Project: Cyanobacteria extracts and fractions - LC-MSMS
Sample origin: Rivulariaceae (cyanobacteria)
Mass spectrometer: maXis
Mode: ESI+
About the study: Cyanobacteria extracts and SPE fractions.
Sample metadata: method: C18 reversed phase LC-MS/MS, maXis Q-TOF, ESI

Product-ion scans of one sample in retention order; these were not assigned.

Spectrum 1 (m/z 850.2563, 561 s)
#MZ;Relative intensity
355.0604;100
371.0924;33
356.0610;32
299.0488;31
359.0193;30
429.0827;22
223.0453;19
357.0586;17
284.9966;17
372.0931;14
360.0193;11
281.0379;10
341.0071;10
430.0822;10
445.1149;9
300.0497;8
297.0692;8
373.0846;8
225.0262;7
361.0176;6
167.0321;6
431.0806;5

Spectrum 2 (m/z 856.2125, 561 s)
#MZ;Relative intensity
856.2119;100
357.0590;26
355.0607;22
356.0619;18
358.0587;14
299.0504;11
361.0170;9
373.0925;8
359.0207;8
371.0923;7
360.0201;7
223.0457;7
431.0801;7
372.0936;7
301.0481;6
284.9969;5
300.0500;5
374.0885;4
430.0830;4
432.0841;4
286.9934;4
429.0818;4

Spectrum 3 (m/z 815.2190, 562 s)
#MZ;Relative intensity
355.0605;100
299.0491;53
142.9126;53
239.0786;49
699.6304;48
356.0627;30
284.9970;28
281.0373;27
359.0196;26
225.0259;20
415.0305;19
357.0589;18
149.0201;17
221.0665;16
167.0325;15
300.0490;14
147.0405;10
416.0307;10
700.6299;9
360.0216;9
240.0790;9
418.9874;7

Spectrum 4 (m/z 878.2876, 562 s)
#MZ;Relative intensity
541.1179;100
542.1209;43
467.0966;27
543.1149;27
433.0703;25
359.0465;25
355.0605;22
299.0482;15
468.0970;14
615.1396;12
356.0565;11
359.0187;10
371.0921;9
435.0735;8
429.0828;8
142.9116;8
360.0537;8
819.5798;8
469.0948;7
360.0198;7
616.1456;7
544.1180;7

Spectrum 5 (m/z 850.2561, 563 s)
#MZ;Relative intensity
355.0603;100
356.0612;37
371.0923;37
299.0498;33
359.0191;29
429.0831;25
223.0461;21
357.0587;18
284.9963;14
372.0929;13
430.0839;12
281.0378;11
360.0189;10
445.1147;10
341.0085;10
373.0856;8
300.0497;8
297.0698;8
225.0255;8
149.0193;6
415.0294;6
446.1156;6

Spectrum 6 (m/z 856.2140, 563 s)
#MZ;Relative intensity
856.2126;100
357.0591;22
355.0610;21
356.0608;16
358.0592;11
373.0905;9
361.0175;8
299.0494;8
359.0179;8
223.0462;7
431.0835;7
360.0207;7
300.0499;6
284.9951;6
372.0945;5
371.0934;5
301.0480;5
225.0367;5
429.0840;4
286.9922;4
430.0842;4
359.0554;4

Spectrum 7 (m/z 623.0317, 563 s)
#MZ;Relative intensity
623.0320;100
540.0042;96
477.9852;36
558.0179;31
393.9624;20
475.9870;17
541.0042;15
455.9825;13
413.9699;12
415.9657;11
331.9431;8
457.9800;7
338.3322;6
351.9503;5
310.3073;5
395.9586;5
327.3253;5
289.9284;5
416.9548;4
290.9136;4

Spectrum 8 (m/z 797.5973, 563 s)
#MZ;Relative intensity
699.6287;100
700.6283;52
717.6360;13
701.6310;12
718.6404;7
639.6019;5
794.5992;4
795.5690;4
545.3071;3
794.5528;2
795.6456;2
793.6061;2
702.6442;2
732.6508;2
670.6061;1
497.3063;1
656.6163;1
640.6115;1
657.6143;1
673.6141;1
498.3038;1
239.0774;1

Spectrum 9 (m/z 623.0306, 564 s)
#MZ;Relative intensity
623.0311;100
540.0026;89
558.0165;40
477.9854;40
393.9619;31
475.9887;26
455.9810;21
415.9628;17
413.9729;13
541.0056;13
351.9487;10
331.9421;9
289.9303;8
329.9469;7
478.9802;6
291.9225;6
125.9624;6
310.3005;5
338.3316;5
309.9408;5
457.9831;5
373.9539;5

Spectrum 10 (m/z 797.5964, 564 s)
#MZ;Relative intensity
699.6266;100
700.6310;51
701.6356;14
717.6381;13
718.6378;7
639.6035;4
794.6010;3
670.6116;2
702.6390;2
657.6173;2
640.6216;2
719.6427;2
795.5350;2
465.2897;2
796.0571;1
794.5101;1
656.6053;1
280.2510;1
613.5756;1
673.6063;1
733.6619;1
100.0441;1

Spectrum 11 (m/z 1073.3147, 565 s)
#MZ;Relative intensity
355.0604;100
371.0923;52
429.0833;34
359.0201;32
356.0618;31
299.0504;28
372.0926;20
445.1142;20
430.0833;17
357.0577;14
223.0453;14
373.0866;12
281.0379;12
341.0069;10
360.0206;9
284.9952;9
431.0830;9
300.0503;9
297.0694;8
446.1154;8
361.0185;7
239.0770;6

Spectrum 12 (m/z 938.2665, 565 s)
#MZ;Relative intensity
355.0598;100
356.0601;43
237.0624;41
429.0848;39
359.0183;31
299.0450;30
371.0932;27
223.0462;21
372.0924;18
281.0356;15
430.0828;14
300.0494;13
445.1136;13
415.0297;12
360.0186;11
431.0836;11
855.2214;10
934.9824;10
699.6304;9
284.9979;9
357.0583;9
856.2161;8

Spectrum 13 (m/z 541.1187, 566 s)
#MZ;Relative intensity
541.1182;100
301.0473;6
299.0493;5
300.0505;3
283.0348;2
167.0314;2
302.0498;2
149.0195;2
346.9643;1
281.0360;1
417.0295;1
168.0345;1
361.0171;1
284.0354;1
150.0222;1
282.0388;1
303.0443;1
227.0277;1
147.0419;1
169.0324;1
151.0149;1
359.0172;1

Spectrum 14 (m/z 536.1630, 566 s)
#MZ;Relative intensity
299.0489;100
281.0371;41
167.0321;29
149.0200;29
300.0496;26
415.0286;21
344.9665;21
301.0475;12
359.0182;12
147.0400;11
239.0777;10
282.0380;9
225.0252;8
283.0335;7
221.0657;7
416.0297;7
417.0286;6
223.0449;6
326.9562;6
341.0074;5
345.9664;5
168.0341;4

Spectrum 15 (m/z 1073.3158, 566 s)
#MZ;Relative intensity
355.0604;100
371.0924;52
429.0829;38
356.0612;36
299.0493;36
359.0192;34
445.1131;20
372.0939;19
357.0574;17
373.0851;16
430.0838;15
223.0453;13
300.0498;11
284.9956;10
341.0072;9
360.0205;9
431.0789;9
281.0372;9
415.0282;8
297.0698;8
503.1033;7
361.0181;7

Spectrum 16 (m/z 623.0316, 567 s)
#MZ;Relative intensity
623.0309;100
540.0046;74
477.9845;30
558.0150;26
310.2979;25
393.9638;18
327.3268;17
413.9683;14
475.9879;13
455.9789;13
338.3311;13
331.9412;12
415.9670;11
541.0034;11
351.9498;6
289.9301;6
355.3586;5
309.3137;5
353.9478;5
457.9784;5
311.3017;4
395.9597;4

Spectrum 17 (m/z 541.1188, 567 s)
#MZ;Relative intensity
541.1180;100
301.0470;3
300.0486;2
299.0489;2
283.0346;2
149.0195;1
417.0291;1
167.0320;1
281.0367;1
302.0474;1
346.9621;1
147.0403;1
282.0362;1
151.0164;1

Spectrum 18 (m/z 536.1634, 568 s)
#MZ;Relative intensity
299.0489;100
281.0377;39
300.0495;28
149.0201;27
167.0325;25
415.0288;21
344.9665;19
301.0474;14
359.0199;14
147.0397;13
239.0771;9
282.0374;9
225.0259;9
416.0292;9
223.0464;9
326.9548;8
417.0255;6
283.0332;6
73.0106;6
345.9679;5
150.0203;5
221.0661;5

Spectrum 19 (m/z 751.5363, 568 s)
#MZ;Relative intensity
751.5359;100
497.3073;13
495.2874;9
313.2632;5
748.5803;4
299.0497;3
633.5665;3
496.2961;3
499.3100;3
498.3009;3
748.5063;3
749.5714;2
262.2361;2
673.6182;2
655.6088;2
749.5381;2
243.0764;2
675.5785;2
749.6241;2
200.0536;2
109.0010;2
297.2776;1

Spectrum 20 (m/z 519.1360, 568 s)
#MZ;Relative intensity
299.0500;100
149.0199;33
344.9673;31
300.0487;28
167.0337;21
281.0396;20
415.0312;18
301.0491;17
225.0220;17
73.0116;14
239.0797;14
517.3730;13
359.0173;12
345.9688;10
283.0266;9
355.0648;9
147.0376;9
226.0273;9
116.0239;8
517.3368;8
326.9520;7
282.2682;7

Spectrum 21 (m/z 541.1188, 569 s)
#MZ;Relative intensity
541.1184;100
301.0485;9
300.0525;4
149.0197;3
299.0461;3
282.0400;3
151.0177;2
302.0489;2
418.0314;2
150.0217;1
283.0333;1
362.0152;1
497.4713;1
357.0551;1
361.0172;1
417.0285;1
281.0398;1
239.0800;1
167.0352;1
346.9641;1
168.0324;1
285.0101;1

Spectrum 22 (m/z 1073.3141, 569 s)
#MZ;Relative intensity
355.0603;100
371.0923;46
429.0820;38
356.0610;35
359.0203;35
299.0494;27
357.0583;19
445.1143;19
372.0914;15
223.0457;13
284.9977;13
430.0839;13
341.0068;10
360.0183;9
281.0369;9
431.0801;7
373.0854;7
300.0484;7
297.0694;7
446.1118;6
239.0776;6
361.0158;6

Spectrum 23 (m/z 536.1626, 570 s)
#MZ;Relative intensity
299.0493;100
149.0209;30
281.0364;22
300.0503;20
167.0318;20
282.2673;20
282.0382;16
344.9676;16
359.0162;14
301.0461;12
415.0294;9
147.0412;9
150.0202;9
355.0623;8
533.4866;8
223.0464;7
318.7798;7
417.0286;7
416.0307;5
326.9507;5
283.0339;5
345.9678;5

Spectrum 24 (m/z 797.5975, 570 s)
#MZ;Relative intensity
699.6273;100
700.6299;50
717.6401;13
701.6354;12
718.6417;10
639.6090;4
702.6330;3
795.5430;2
795.6273;2
657.6221;2
640.6112;2
719.6525;1
641.6180;1

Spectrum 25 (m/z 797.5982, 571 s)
#MZ;Relative intensity
699.6280;100
700.6296;49
717.6373;16
701.6317;14
718.6416;10
639.6019;4
794.5770;2
795.6436;2
702.6359;2
640.6061;2
795.5380;1
795.6881;1
657.6284;1

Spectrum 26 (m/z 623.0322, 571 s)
#MZ;Relative intensity
623.0323;100
540.0045;78
477.9832;36
558.0151;23
310.2971;23
393.9619;19
475.9898;18
455.9827;16
541.0035;12
338.3304;10
413.9729;9
415.9712;7
351.9496;6
274.9173;6
327.3260;6
311.2995;6
478.9826;5
331.9423;4
289.9298;4
287.9330;4
290.9126;4
457.9810;4

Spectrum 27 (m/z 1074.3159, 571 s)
#MZ;Relative intensity
355.0602;100
371.0925;55
356.0609;47
429.0826;43
299.0501;38
359.0206;31
445.1132;21
430.0841;19
223.0459;19
357.0600;18
372.0923;17
373.0856;16
284.9968;13
341.0077;11
300.0511;11
360.0173;11
431.0826;10
281.0359;9
446.1136;9
297.0688;9
415.0297;8
447.1108;8

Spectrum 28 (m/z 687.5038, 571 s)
#MZ;Relative intensity
687.5029;100
325.2996;6
685.4382;5
412.3323;4
685.6094;2
413.3418;2
326.3013;2
142.9151;2
684.6946;1
684.5262;1
545.3652;1
684.5703;1
355.0552;1
244.0643;1
357.0620;1
331.1970;1
117.0651;1
215.0108;1

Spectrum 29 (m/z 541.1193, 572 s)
#MZ;Relative intensity
541.1177;100
299.0483;10
497.4699;5
300.0458;4
498.4675;4
283.0309;4
282.2626;4
301.0450;4
353.1525;3
169.0340;3
282.0368;3
346.9634;3
281.0387;3
167.0309;3
360.0163;3
284.2786;3
266.9900;3
172.0927;3
223.0419;2
237.0197;2
300.2975;2

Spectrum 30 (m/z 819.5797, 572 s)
#MZ;Relative intensity
142.9123;100
699.6279;59
819.5784;55
700.6326;34
701.6353;6
144.9088;5
160.9243;5
438.2840;3
467.3074;3
639.6115;2
380.2402;2
409.2603;2
438.7834;2
795.5471;2
759.5586;2
359.0255;2
496.3278;2
702.6317;2
612.4143;2
554.8832;1
555.3721;1
641.9344;1

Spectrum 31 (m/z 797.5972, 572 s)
#MZ;Relative intensity
699.6281;100
700.6321;59
701.6318;12
717.6376;12
718.6373;7
639.6136;4
719.6426;3
702.6352;3
640.6135;2
794.5549;2
795.5629;1
795.6288;1
111.0860;1
796.0845;1

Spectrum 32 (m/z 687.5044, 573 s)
#MZ;Relative intensity
687.5028;100
412.3335;7
685.4402;5
325.3040;4
685.6191;2
684.7004;2
684.4554;1
684.9681;1
326.3076;1
685.2087;1
545.3632;1
142.9118;1
157.0788;1
299.0439;1
685.3592;1
413.3388;1
648.6373;1
532.2524;1
684.5856;1

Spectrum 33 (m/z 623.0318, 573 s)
#MZ;Relative intensity
623.0302;100
540.0045;85
477.9849;34
558.0128;22
393.9632;16
475.9922;16
310.2971;15
455.9850;12
541.0098;10
327.3286;9
415.9640;8
331.9431;8
351.9493;8
413.9742;6
338.3265;6
355.3582;5
329.9490;5
457.9757;5
478.9840;5
291.9277;5
287.9306;4
352.9386;4

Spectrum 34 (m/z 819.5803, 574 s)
#MZ;Relative intensity
142.9123;100
699.6273;66
819.5786;64
700.6324;35
701.6320;8
160.9256;5
144.9095;4
496.3232;3
438.2796;3
816.5730;2
467.3061;2
175.1095;2
583.3914;2
639.6058;2
759.5644;2
389.2420;1
505.3379;1
447.2840;1
496.8271;1
554.3702;1
143.9126;1
157.0935;1

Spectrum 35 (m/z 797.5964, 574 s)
#MZ;Relative intensity
699.6268;100
700.6308;61
717.6421;15
701.6348;13
718.6438;8
639.6085;6
719.6479;3
702.6339;2
657.6223;2
795.6113;2
795.5462;2
640.6048;1
658.6197;1
407.2401;1
795.2089;1
794.0821;1

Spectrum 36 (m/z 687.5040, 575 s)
#MZ;Relative intensity
687.5038;100
685.4413;6
325.2960;5
412.3330;4
413.3394;2
684.7100;2
545.3592;2
685.6489;1
142.9118;1
684.5989;1
326.2992;1
429.0817;1
684.5227;1
685.5403;1
117.0631;1
321.1994;1
622.5321;1
677.6963;1
100.0451;1
356.0589;1
684.4738;1

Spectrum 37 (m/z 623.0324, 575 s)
#MZ;Relative intensity
623.0314;100
540.0056;89
558.0131;28
477.9865;23
393.9631;20
455.9846;13
475.9883;12
415.9667;12
310.3001;12
541.0010;11
413.9716;8
331.9435;7
338.3324;5
291.9263;5
621.4114;5
351.9560;5
269.9248;5
457.9754;5
289.9307;4
354.9388;4

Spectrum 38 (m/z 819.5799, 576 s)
#MZ;Relative intensity
142.9124;100
699.6273;78
819.5793;59
700.6314;40
701.6371;8
144.9106;4
160.9239;4
438.2797;3
525.3483;3
409.2585;2
817.5848;2
639.5983;2
702.6379;2
496.3257;2
467.3035;2
816.5726;2
355.0604;2
554.3664;2
467.8041;2
389.2406;2
679.4683;1
447.2851;1

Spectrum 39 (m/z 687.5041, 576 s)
#MZ;Relative intensity
687.5042;100
325.3000;5
412.3370;5
685.4380;3
142.9145;2
684.4688;2
545.3698;2
326.3055;1
685.6050;1
341.0107;1
440.3744;1
186.1012;1
545.8579;1
684.5979;1
300.2732;1
601.3892;1
355.0575;1
233.1615;1
379.3200;1
356.0736;1

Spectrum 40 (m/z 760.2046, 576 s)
#MZ;Relative intensity
355.0605;100
223.0461;57
299.0493;54
356.0612;42
371.0932;35
284.9950;25
225.0257;25
281.0372;24
357.0584;23
300.0506;20
429.0816;17
359.0203;14
372.0943;13
297.0692;13
430.0835;9
224.0461;9
301.0466;9
373.0832;9
266.9851;8
282.0364;8
285.9973;7
73.0106;5

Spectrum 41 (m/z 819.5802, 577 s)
#MZ;Relative intensity
142.9123;100
699.6274;66
819.5793;61
700.6323;31
701.6353;8
160.9257;4
144.9114;3
389.2427;2
373.0627;2
639.6060;2
759.5553;2
583.3954;2
542.1133;2
467.3047;2
357.0533;2
541.1236;2
355.0628;2
467.0979;2
438.2806;2
640.6121;2
496.3286;2
795.5392;2

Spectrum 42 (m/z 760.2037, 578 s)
#MZ;Relative intensity
355.0608;100
299.0485;74
223.0455;51
356.0616;46
281.0374;29
371.0919;25
284.9955;24
359.0177;23
357.0576;21
225.0244;18
429.0808;16
372.0919;13
430.0844;10
297.0679;10
224.0458;9
373.0873;9
360.0193;8
300.0518;8
283.0356;8
301.0443;7
266.9854;7
207.0130;7

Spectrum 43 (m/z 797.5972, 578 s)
#MZ;Relative intensity
699.6276;100
795.2061;80
700.6320;52
717.6393;14
701.6332;11
357.0571;8
239.0613;7
355.0606;7
299.0490;6
718.6433;6
358.0596;6
238.0640;5
356.0599;5
301.0460;5
300.0489;5
237.0610;5
361.0154;5
359.0589;4
359.0190;4
360.0221;3
373.0945;3
284.9968;3

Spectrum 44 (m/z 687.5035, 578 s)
#MZ;Relative intensity
687.5037;100
325.2983;5
412.3348;5
685.4336;5
545.3630;2
413.3258;1
546.3672;1
684.4635;1
684.5681;1
685.5854;1
142.9113;1
670.6500;1
666.6398;1
545.8679;1
175.1097;1
389.2368;1
684.5245;1

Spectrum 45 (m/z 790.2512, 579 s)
#MZ;Relative intensity
355.0603;100
237.0625;82
299.0491;48
359.0189;46
356.0612;39
371.0922;31
429.0821;28
284.9968;21
357.0587;19
281.0370;19
223.0457;18
238.0634;17
341.0076;16
360.0197;15
300.0496;14
372.0938;12
430.0820;12
445.1147;10
225.0247;10
149.0195;9
373.0861;9
415.0304;8

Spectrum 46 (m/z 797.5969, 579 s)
#MZ;Relative intensity
795.2059;100
699.6275;89
700.6300;46
357.0577;13
717.6385;11
701.6365;10
299.0511;9
237.0611;9
301.0473;9
358.0580;8
718.6414;7
239.0616;7
359.0549;6
355.0595;6
359.0184;5
356.0629;5
300.0523;4
361.0147;4
431.0804;4
639.6050;4
286.9921;3
360.0208;3

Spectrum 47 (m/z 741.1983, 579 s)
#MZ;Relative intensity
299.0491;100
359.0186;52
300.0493;38
281.0367;33
239.0782;33
149.0201;30
415.0289;30
167.0330;29
225.0251;26
355.0602;26
301.0461;19
360.0184;18
739.0386;17
738.5346;17
341.0080;15
344.9673;15
221.0652;15
284.9972;14
147.0393;14
361.0145;12
416.0298;10
282.0402;9

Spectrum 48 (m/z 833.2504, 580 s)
#MZ;Relative intensity
355.0602;100
299.0494;47
239.0779;35
356.0612;34
831.0942;23
359.0196;23
830.5950;21
281.0373;20
221.0665;20
357.0603;20
429.0840;16
831.5961;14
415.0313;14
225.0262;13
300.0476;13
149.0190;11
341.0069;10
167.0311;10
301.0510;9
284.9969;9
503.1038;8
416.0294;7

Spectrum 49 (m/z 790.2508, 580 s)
#MZ;Relative intensity
355.0610;100
237.0620;77
299.0489;51
359.0187;51
356.0618;36
371.0918;31
429.0828;30
284.9951;24
223.0461;22
357.0595;21
238.0630;19
360.0204;17
281.0386;17
341.0076;15
225.0256;13
300.0499;12
430.0823;12
149.0194;12
167.0338;9
415.0283;9
361.0172;9
239.0736;9

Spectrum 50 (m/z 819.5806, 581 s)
#MZ;Relative intensity
142.9124;100
699.6280;61
819.5778;58
700.6323;38
701.6362;7
144.9104;5
160.9247;4
525.3480;3
639.6039;2
496.3272;2
438.2823;2
467.8049;2
389.2444;2
759.5620;2
554.3674;2
612.4125;2
496.8240;2
438.7784;2
583.3901;2
795.5475;2
737.4973;2
679.4550;2

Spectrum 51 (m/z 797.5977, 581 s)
#MZ;Relative intensity
699.6279;100
700.6306;60
717.6381;15
701.6329;12
795.2067;9
718.6440;7
639.6022;5
640.6055;3
794.5569;2
702.6393;2
237.0631;2
796.0736;2
795.6304;2
357.0540;1
719.6483;1
301.0464;1
239.0590;1
795.5580;1
359.0545;1
795.7050;1

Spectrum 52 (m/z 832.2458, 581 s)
#MZ;Relative intensity
355.0604;100
299.0487;38
239.0780;35
356.0612;28
830.5961;23
357.0588;19
281.0361;18
415.0286;17
359.0184;17
221.0662;16
429.0814;15
225.0257;14
284.9950;11
300.0483;9
149.0203;9
167.0320;8
503.1025;8
416.0339;6
147.0407;6
430.0841;6
240.0797;5
344.9694;5

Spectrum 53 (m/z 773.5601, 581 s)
#MZ;Relative intensity
773.5595;100
323.2850;5
770.1647;2
771.1687;2
355.0575;2
557.5897;2
770.5237;2
175.1083;1
281.0361;1
772.0471;1
111.0880;1
505.3346;1
233.1588;1
117.0614;1
97.0698;1
771.6879;1
123.0878;1
356.0627;1
125.1035;1
429.0813;1
771.5479;1
371.0942;1

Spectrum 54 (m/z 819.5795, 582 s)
#MZ;Relative intensity
142.9123;100
699.6279;52
819.5794;47
700.6305;28
701.6364;7
160.9251;6
467.3051;3
438.2824;3
144.9102;3
380.2380;2
409.2627;2
525.3536;2
233.1587;2
583.3910;2
175.1086;2
795.5486;2
639.6135;2
554.3685;2
583.8970;1
313.1850;1
702.6323;1
496.3286;1

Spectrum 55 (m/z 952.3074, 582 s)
#MZ;Relative intensity
541.1182;100
542.1205;44
433.0717;36
467.0989;30
543.1134;27
355.0586;22
434.0714;22
819.5770;14
615.1360;14
507.0891;13
616.1400;13
544.1156;13
429.0803;10
468.1032;10
356.0658;9
469.0972;8
617.1371;8
299.0471;8
237.0643;8
142.9126;8
820.5836;7
359.0362;7

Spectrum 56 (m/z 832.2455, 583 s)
#MZ;Relative intensity
355.0607;100
299.0492;46
239.0779;36
356.0609;34
830.5929;28
357.0584;22
281.0374;20
415.0305;19
221.0657;18
167.0328;16
359.0219;15
284.9982;13
300.0501;13
429.0800;13
341.0070;12
225.0229;12
149.0201;11
147.0406;10
416.0309;9
503.1029;9
301.0469;7
431.0781;6

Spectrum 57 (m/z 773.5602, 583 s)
#MZ;Relative intensity
773.5595;100
323.2822;5
355.0609;3
186.1051;2
771.6644;1
165.1435;1
324.2851;1
771.5076;1
117.0593;1
142.9116;1
429.0746;1
505.3373;1
175.1108;1
771.0834;1
389.2404;1
563.3715;1
195.1896;1
123.0879;1
771.8582;1
281.0350;1
318.2302;1
557.6069;1

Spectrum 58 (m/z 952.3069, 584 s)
#MZ;Relative intensity
541.1188;100
542.1198;46
433.0697;45
543.1192;37
467.0971;31
355.0600;25
615.1398;19
544.1174;14
616.1429;13
468.0957;13
434.0674;12
507.0887;12
359.0185;12
371.0941;11
356.0600;11
299.0494;10
429.0839;10
617.1395;10
469.0977;9
239.0780;8
435.0674;7
357.0597;6

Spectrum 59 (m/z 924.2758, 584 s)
#MZ;Relative intensity
355.0605;100
371.0924;45
429.0823;34
356.0612;32
359.0191;32
299.0493;28
357.0587;19
372.0929;16
223.0457;16
445.1143;16
430.0831;15
284.9965;12
341.0078;11
373.0870;10
360.0195;10
281.0373;10
431.0811;9
297.0700;9
300.0499;7
361.0173;6
446.1147;6
225.0258;6

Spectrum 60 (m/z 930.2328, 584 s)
#MZ;Relative intensity
930.2321;100
355.0604;81
357.0590;69
356.0611;58
359.0197;31
371.0930;30
299.0501;29
431.0815;28
373.0902;27
361.0177;27
372.0930;27
358.0591;26
430.0842;21
360.0204;21
223.0453;19
429.0833;17
301.0482;16
300.0513;16
284.9967;15
374.0889;12
432.0800;12
447.1134;11

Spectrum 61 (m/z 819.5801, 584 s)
#MZ;Relative intensity
142.9123;100
699.6274;57
819.5773;52
700.6315;38
701.6332;6
144.9084;6
409.2627;5
160.9242;5
467.3038;5
447.2944;5
496.3303;4
389.2397;4
438.2857;3
496.8317;3
817.5851;3
380.2353;3
654.5991;3
795.5525;3
505.3253;3
525.8514;3
639.6011;3
409.7651;3

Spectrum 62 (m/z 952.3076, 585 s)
#MZ;Relative intensity
541.1183;100
433.0698;45
542.1199;45
543.1166;32
355.0598;32
467.0973;30
615.1383;24
429.0816;16
299.0492;15
507.0904;15
434.0710;14
359.0213;14
616.1414;14
544.1168;13
356.0606;13
468.0979;11
239.0779;9
435.0677;9
617.1424;9
431.0818;8
357.0569;8
430.0836;8

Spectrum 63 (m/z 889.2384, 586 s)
#MZ;Relative intensity
355.0604;100
359.0191;81
429.0824;62
239.0783;54
299.0488;51
356.0609;34
225.0254;30
430.0839;26
341.0070;26
360.0197;26
221.0660;25
149.0194;21
284.9964;20
167.0323;19
281.0376;18
357.0589;18
300.0497;16
361.0184;14
431.0810;14
415.0299;14
240.0784;10
301.0457;8
